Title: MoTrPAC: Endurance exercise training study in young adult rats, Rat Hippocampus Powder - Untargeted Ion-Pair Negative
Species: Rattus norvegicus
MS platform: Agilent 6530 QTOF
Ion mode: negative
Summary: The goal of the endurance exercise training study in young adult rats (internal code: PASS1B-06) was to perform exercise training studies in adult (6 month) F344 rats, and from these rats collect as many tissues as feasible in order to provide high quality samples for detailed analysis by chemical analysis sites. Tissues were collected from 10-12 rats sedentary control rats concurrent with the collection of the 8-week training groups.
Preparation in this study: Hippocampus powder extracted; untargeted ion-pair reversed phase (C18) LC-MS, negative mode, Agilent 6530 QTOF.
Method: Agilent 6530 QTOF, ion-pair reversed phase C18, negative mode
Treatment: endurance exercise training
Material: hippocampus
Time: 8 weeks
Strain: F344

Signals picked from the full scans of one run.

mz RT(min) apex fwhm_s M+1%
513.037 8.59 3.5e3 12 -
1081.140 8.59 3.3e3 6 69
368.038 8.59 3.3e3 10 -
1084.648 8.59 2.8e3 7 -
731.079 8.59 2.8e3 12 41
1160.141 8.59 2.7e3 11 57
896.617 8.59 2.3e3 10 79
461.997 8.59 2.2e3 11 -
1063.669 8.59 2.0e3 9 -
942.113 8.59 1.8e3 10 -
443.986 8.59 1.6e3 8 -
670.092 8.59 1.6e3 12 -
67.033 8.59 1.5e3 8 -
1092.132 8.59 1.4e3 6 -
1118.082 8.59 1.4e3 15 -
953.142 8.59 1.4e3 12 -
815.026 8.59 1.3e3 15 -
1102.117 8.59 1.1e3 10 -
54.576 8.59 1.0e3 5 -
546.064 8.61 4.4e3 6 34
794.060 8.61 3.8e3 9 -
709.119 8.61 3.6e3 14 -
1163.106 8.61 3.2e3 7 40
606.085 8.61 3.2e3 15 28
1182.120 8.61 2.4e3 8 49
835.058 8.61 2.2e3 10 -
529.004 8.61 1.9e3 10 -
453.015 8.61 1.8e3 6 -
822.061 8.61 1.6e3 9 -
586.049 8.61 1.1e3 13 -
463.993 8.61 1.1e3 5 -
509.996 8.61 1.1e3 5 -
526.028 8.63 3.5e3 7 19
1106.127 8.63 2.9e3 7 46
507.019 8.63 1.3e3 9 -
920.033 8.63 1.3e3 11 -
611.005 8.63 1.2e3 11 -
884.283 8.63 1.1e3 6 -
1122.104 8.63 1.1e3 5 -
532.044 8.64 3.7e3 13 -
516.011 8.64 3.6e3 9 21
535.018 8.64 2.4e3 12 -
1185.091 8.64 2.2e3 7 47
690.033 8.64 1.7e3 6 -
819.087 8.64 1.7e3 9 -
915.109 8.64 1.6e3 5 -
537.995 8.64 1.3e3 7 -
937.090 8.64 1.3e3 6 -
901.028 8.64 1.1e3 7 -
1011.310 8.66 2.2e3 10 51
970.033 8.66 2.2e3 10 -
608.030 8.66 1.9e3 11 -
1055.012 8.66 1.4e3 7 -
614.046 8.66 1.3e3 13 -
511.063 8.66 1.1e3 10 -
885.057 8.68 3.2e3 8 34
130.944 8.68 1.6e3 23 -
879.038 8.68 1.3e3 10 -
447.005 8.69 9.9e2 6 -
600.989 8.73 1.6e3 16 -
463.012 8.74 1.1e3 22 -
306.076 8.76 3.2e3 9 -
528.138 8.76 2.1e3 6 25
853.219 8.76 2.0e3 13 43
875.200 8.76 1.2e3 8 46
685.968 8.76 9.5e2 18 -
608.100 8.78 1.1e3 6 -
59.015 8.84 1.6e3 17 -
422.998 8.86 1.0e3 10 -
61.989 8.89 4.5e3 25 -
675.108 8.96 1.5e3 4 -
984.163 8.98 2.6e3 4 -
528.138 8.98 2.5e3 3 -
413.022 8.98 1.2e3 5 -
1002.172 8.99 4.0e3 4 66
677.092 8.99 2.4e3 6 -
671.075 8.99 2.3e3 4 25
756.053 8.99 2.0e3 4 -
996.177 8.99 1.7e3 4 -
802.313 8.99 1.7e3 10 30
961.199 8.99 1.6e3 10 -
731.102 8.99 1.5e3 13 -
1024.153 8.99 1.5e3 4 -
734.069 8.99 1.5e3 14 -
844.359 9.01 2.6e3 10 53
636.128 9.01 2.4e3 10 -
740.086 9.01 2.0e3 12 -
1118.306 9.01 1.8e3 5 -
1092.251 9.01 1.1e3 8 -
939.702 9.01 1.1e3 7 -
1102.745 9.01 1.0e3 9 -
1090.754 9.03 1.2e3 11 118
299.038 9.03 9.4e2 4 -
667.065 9.04 3.2e3 10 36
482.103 9.04 1.3e3 6 -
928.213 9.04 1.1e3 8 81
652.171 9.06 3.6e3 8 43
948.171 9.06 1.5e3 7 65
507.144 9.06 1.4e3 4 -
733.052 9.06 1.2e3 11 -
637.124 9.06 1.1e3 7 -
275.089 9.08 1.9e3 4 -
950.701 9.08 1.2e3 7 -
1101.740 9.08 1.1e3 9 -
669.061 9.09 1.7e3 9 -
903.176 9.09 1.6e3 5 36
247.057 9.09 1.6e3 10 -
950.184 9.09 1.6e3 7 -
661.126 9.09 1.4e3 5 -
939.196 9.09 1.3e3 5 -
753.083 9.09 1.3e3 11 -
762.069 9.09 1.1e3 7 -
895.204 9.09 1.1e3 8 -
931.203 9.09 1.0e3 7 -
261.073 9.11 2.8e3 9 -
881.189 9.11 2.4e3 5 34
1007.240 9.11 2.0e3 6 -
773.198 9.11 1.6e3 8 -
974.203 9.11 1.4e3 12 -
395.088 9.11 1.2e3 5 -
1188.250 9.11 1.1e3 5 -
1029.223 9.11 1.0e3 8 53
1097.253 9.14 3.7e3 5 44
117.020 9.14 2.7e3 10 -
1119.234 9.14 2.1e3 5 68
1142.219 9.14 1.0e3 6 -
1038.021 9.16 3.4e3 7 28
397.037 9.16 2.3e3 6 -
391.019 9.16 1.1e3 6 -
279.010 9.18 2.0e3 6 -
507.083 9.18 1.6e3 5 -
1148.223 9.18 1.0e3 5 71
486.063 9.18 1.0e3 7 -
1170.208 9.18 1.0e3 6 -
866.143 9.21 1.9e3 7 -
844.162 9.23 3.8e3 7 36
304.061 9.23 2.7e3 6 -
421.065 9.23 2.5e3 4 -
564.065 9.23 1.4e3 8 -
1099.159 9.23 1.1e3 6 47
632.102 9.24 3.8e3 4 -
236.023 9.24 3.5e3 6 -
1055.198 9.24 3.3e3 6 -
654.081 9.24 3.3e3 4 -
676.064 9.24 2.2e3 4 -
865.117 9.24 2.2e3 4 -
843.135 9.24 1.9e3 4 -
1033.216 9.24 1.9e3 6 56
1077.179 9.24 1.6e3 6 54
443.046 9.24 1.4e3 5 -
770.090 9.24 1.2e3 5 -
1098.135 9.24 1.2e3 4 -
1001.145 9.24 1.2e3 4 -
768.128 9.26 2.9e3 6 -
557.092 9.26 2.3e3 6 -
1035.212 9.26 2.3e3 6 -
790.107 9.26 1.4e3 5 -
1076.155 9.26 1.1e3 6 -
868.140 9.28 4.2e3 4 28
1079.178 9.28 3.5e3 5 -
1057.194 9.28 3.4e3 5 51
404.150 9.28 1.7e3 6 -
890.121 9.28 1.4e3 3 -
1101.156 9.28 1.2e3 5 -
862.129 9.28 1.2e3 4 -
61.989 9.29 2.7e3 8 -
931.136 9.29 1.7e3 5 -
953.122 9.29 1.7e3 10 -
960.202 9.29 1.7e3 5 -
783.093 9.29 1.4e3 5 -
805.077 9.29 1.3e3 4 -
983.184 9.29 1.3e3 4 -
711.031 9.31 3.5e3 4 -
798.066 9.31 3.2e3 5 49
859.070 9.31 2.9e3 4 -
717.126 9.31 2.5e3 5 -
720.102 9.31 2.5e3 5 27
820.048 9.31 2.4e3 4 -
322.045 9.31 1.8e3 5 -
711.109 9.31 1.3e3 5 -
648.034 9.31 1.1e3 5 -
672.009 9.32 3.6e3 4 -
973.117 9.32 1.5e3 4 -
951.134 9.32 1.3e3 7 -
663.016 9.32 1.1e3 5 -
665.990 9.32 9.4e2 4 -
1197.047 9.34 1.8e3 4 -
912.110 9.34 1.7e3 7 -
1197.116 9.34 1.2e3 8 -
839.090 9.34 1.0e3 10 -
928.109 9.34 9.8e2 7 -
1177.199 9.36 1.7e3 8 60
1191.034 9.36 1.1e3 7 -
1169.055 9.36 1.0e3 5 -
778.046 9.37 2.4e3 7 -
664.973 9.37 1.8e3 4 -
823.081 9.37 1.5e3 8 -
810.167 9.37 1.2e3 5 -
1097.047 9.39 1.9e3 5 -
589.037 9.39 1.2e3 9 -
